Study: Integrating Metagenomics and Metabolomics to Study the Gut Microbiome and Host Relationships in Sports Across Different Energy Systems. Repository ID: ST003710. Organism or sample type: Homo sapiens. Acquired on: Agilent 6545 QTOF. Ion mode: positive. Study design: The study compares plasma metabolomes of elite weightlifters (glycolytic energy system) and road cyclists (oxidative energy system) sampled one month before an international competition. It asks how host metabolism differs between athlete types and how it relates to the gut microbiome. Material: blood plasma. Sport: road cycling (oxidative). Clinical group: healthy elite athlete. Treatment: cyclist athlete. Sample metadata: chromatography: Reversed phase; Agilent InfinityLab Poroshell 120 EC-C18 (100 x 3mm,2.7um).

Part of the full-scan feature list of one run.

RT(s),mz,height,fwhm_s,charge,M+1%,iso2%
796,613.260,1.7e3,10,-,-,-
796,820.602,1.5e3,9,-,-,-
796,563.821,1.3e3,5,-,-,-
797,781.600,1.7e3,14,-,-,-
797,889.529,1.5e3,29,-,-,-
797,298.365,1.4e3,11,-,-,-
797,771.574,1.2e3,6,-,-,-
798,600.469,4.6e3,8,-,-,-
798,680.427,2.3e3,6,-,-,-
798,230.248,1.2e3,19,-,-,-
799,341.288,1.6e3,7,-,-,-
800,463.342,1.7e3,34,-,-,-
800,592.471,1.4e3,55,-,-,-
800,281.248,1.3e3,12,-,-,-
801,644.495,3.6e3,11,-,-,-
801,486.379,2.2e3,5,-,-,-
801,227.201,1.3e3,22,-,-,-
801,441.355,1.3e3,16,-,-,-
801,133.102,1.2e3,5,-,-,-
801,520.338,1.2e3,22,-,-,-
802,689.523,1.6e3,7,-,-,-
802,55.935,1.4e3,5,-,-,-
802,587.457,1.1e3,16,-,-,-
803,285.243,3.6e3,4,-,-,-
803,383.205,2.2e3,46,-,-,-
803,121.040,1.6e3,12,-,-,-
803,715.575,1.3e3,27,1,65,-
803,794.568,1.3e3,10,-,-,-
804,376.319,4.4e3,4,-,-,-
804,282.279,3.3e3,6,-,-,-
804,860.497,1.6e3,9,-,-,-
804,645.498,1.5e3,9,-,-,-
804,57.070,1.4e3,17,-,-,-
805,336.326,5.7e3,5,-,-,-
805,319.301,1.9e3,6,-,-,-
805,149.036,1.2e3,15,-,-,-
806,468.442,4.8e3,7,-,-,-
806,787.660,4.0e3,29,-,-,-
806,776.573,1.9e3,16,-,-,-
806,353.267,1.3e3,22,-,-,-
806,350.304,1.1e3,8,-,-,-
807,600.474,3.2e3,7,-,-,-
807,732.605,2.5e3,35,-,-,-
807,195.122,1.8e3,19,-,-,-
807,98.972,1.6e3,53,-,-,-
807,568.428,1.3e3,20,-,-,-
807,79.938,1.2e3,18,-,-,-
808,386.382,2.1e3,30,-,-,-
808,141.114,1.4e3,40,-,-,-
809,261.221,3.0e3,5,-,-,-
809,219.175,2.5e3,5,-,-,-
809,583.326,2.0e3,8,-,-,-
809,525.400,1.8e3,13,-,-,-
809,631.484,1.4e3,20,-,-,-
809,846.537,1.2e3,16,-,-,-
809,679.509,1.1e3,33,-,-,-
809,887.503,1.1e3,16,-,-,-
810,149.096,2.8e3,8,-,-,-
810,97.102,2.4e3,7,-,-,-
810,572.370,2.3e3,5,-,-,-
810,744.555,1.9e3,9,-,-,-
810,338.361,1.8e3,7,-,-,-
810,271.319,1.4e3,38,-,-,-
810,503.336,1.3e3,5,-,-,-
810,821.594,1.1e3,24,-,-,-
811,224.128,4.0e3,50,-,-,-
811,157.122,3.6e3,5,-,-,-
811,688.521,3.6e3,6,-,-,-
811,167.107,3.3e3,4,-,-,-
811,97.065,3.1e3,7,-,-,-
811,287.222,2.5e3,4,-,-,-
811,55.055,2.5e3,12,-,-,-
811,105.070,2.2e3,6,-,-,-
811,245.175,1.9e3,5,-,-,-
811,203.128,1.7e3,6,-,-,-
811,101.060,1.6e3,26,-,-,-
812,95.086,2.9e3,8,-,-,-
812,376.319,2.6e3,5,-,-,-
812,811.558,2.0e3,9,-,-,-
812,692.495,2.0e3,11,-,-,-
812,733.608,1.2e3,17,-,-,-
812,291.231,1.2e3,9,-,-,-
812,478.353,1.1e3,10,-,-,-
812,902.489,1.1e3,15,-,-,-
812,131.086,1.1e3,11,-,-,-
813,431.352,1.7e3,13,-,-,-
813,121.072,1.5e3,27,-,-,-
813,754.566,1.3e3,10,-,-,-
813,93.070,1.3e3,4,-,-,-
813,888.516,1.3e3,10,-,-,-
814,644.494,4.2e3,6,1,60,-
814,228.232,3.6e3,5,-,-,-
814,505.350,2.6e3,8,-,-,-
814,223.169,1.9e3,6,-,-,-
814,718.572,1.5e3,23,-,-,-
814,416.365,1.2e3,11,-,-,-
814,932.504,1.1e3,17,-,-,-
815,774.522,1.5e3,6,-,-,-
815,451.325,1.2e3,4,-,-,-
816,199.170,4.4e3,4,-,-,-
816,346.009,1.7e3,49,-,-,-
816,502.329,1.3e3,29,-,-,-
816,580.224,1.1e3,9,-,-,-
817,600.469,6.0e3,6,1,36,-
817,648.469,2.2e3,6,-,-,-
817,274.180,1.9e3,4,-,-,-
817,122.054,1.2e3,26,-,-,-
818,344.317,2.3e3,5,-,-,-
818,163.075,2.2e3,32,-,-,-
818,602.430,1.8e3,11,2,61,-
818,132.102,1.7e3,42,-,-,-
818,552.404,1.6e3,5,-,-,-
819,579.219,2.5e3,10,-,-,-
819,574.265,2.4e3,14,-,-,-
819,628.463,1.3e3,16,-,-,-
819,222.113,1.1e3,27,-,-,-
820,556.443,5.6e3,6,1,40,16
820,580.417,2.7e3,9,2,62,-
820,105.034,1.8e3,72,-,-,-
820,675.508,1.2e3,20,-,-,-
820,377.161,1.2e3,9,-,-,-
821,141.113,1.8e3,8,-,-,-
821,532.374,1.8e3,6,-,-,-
821,604.442,1.7e3,22,-,-,-
821,59.050,1.6e3,21,-,-,-
821,834.653,1.5e3,14,-,-,-
821,413.306,1.4e3,6,-,-,-
821,819.608,1.1e3,25,-,-,-
821,104.107,1.1e3,15,-,-,-
822,512.416,6.5e3,6,1,21,-
822,521.421,4.6e3,4,-,-,-
822,93.956,2.3e3,59,-,-,-
822,799.536,1.1e3,15,-,-,-
823,129.018,3.0e3,16,-,-,-
823,561.417,1.6e3,6,-,-,-
823,560.415,1.6e3,29,-,-,-
823,212.238,1.5e3,9,-,-,-
823,161.097,1.3e3,8,-,-,-
824,468.390,6.5e3,6,1,35,-
824,425.215,5.8e3,4,-,-,-
824,399.327,5.0e3,4,1,25,-
824,558.403,4.2e3,8,2,83,-
824,185.081,3.8e3,5,-,-,-
824,451.363,3.1e3,4,-,-,-
824,139.003,1.9e3,7,-,-,-
824,259.154,1.3e3,8,-,-,-
824,111.008,1.1e3,5,-,-,-
825,376.319,7.6e3,6,1,23,-
825,407.337,5.0e3,6,1,24,-
825,736.521,1.6e3,27,-,-,-
825,361.222,1.4e3,7,-,-,-
825,516.389,1.3e3,13,-,-,-
825,380.317,1.3e3,7,-,-,-
825,429.320,1.2e3,26,-,-,-
826,424.364,4.8e3,5,1,40,-
826,538.387,4.7e3,8,1,33,-
826,536.392,3.7e3,8,2,51,-
826,568.459,3.0e3,5,-,-,-
826,319.300,2.9e3,8,-,-,-
826,339.272,2.3e3,19,-,-,-
826,177.128,2.1e3,13,-,-,-
826,864.488,2.0e3,95,-,-,-
827,319.285,4.6e3,7,-,-,-
827,297.241,2.7e3,8,-,-,-
827,380.338,2.1e3,6,-,-,-
827,341.268,1.5e3,11,-,-,-
827,96.938,1.5e3,28,-,-,-
827,838.554,1.5e3,15,-,-,-
827,385.292,1.4e3,7,-,-,-
827,205.123,1.4e3,6,-,-,-
827,716.520,1.3e3,41,-,-,-
827,121.040,1.3e3,16,-,-,-
827,255.233,1.2e3,7,-,-,-
827,392.315,1.2e3,5,-,-,-
828,100.957,6.7e3,157,-,-,-
828,386.233,6.1e3,4,-,-,-
828,177.113,1.9e3,23,-,-,-
828,163.112,1.6e3,12,-,-,-
828,263.237,1.5e3,13,-,-,-
828,896.452,1.5e3,39,-,-,-
828,520.337,1.3e3,29,-,-,-
828,778.537,1.2e3,23,-,-,-
829,702.538,1.3e3,8,-,-,-
829,445.332,1.3e3,14,-,-,-
829,815.635,1.2e3,18,-,-,-
829,715.577,1.1e3,14,-,-,-
830,514.378,2.7e3,8,2,81,-
830,492.365,1.6e3,10,-,-,-
831,388.394,6.7e3,5,1,33,-
831,456.405,4.0e3,4,-,-,-
831,449.363,2.3e3,8,-,-,-
831,907.494,2.1e3,19,-,-,-
831,823.538,1.6e3,34,-,-,-
831,75.954,1.5e3,75,-,-,-
831,222.113,1.4e3,6,-,-,-
831,864.511,1.4e3,7,1,72,-
831,932.505,1.2e3,22,-,-,-
832,507.366,3.8e3,8,-,-,-
832,281.248,3.3e3,7,-,-,-
832,508.371,2.6e3,6,-,-,-
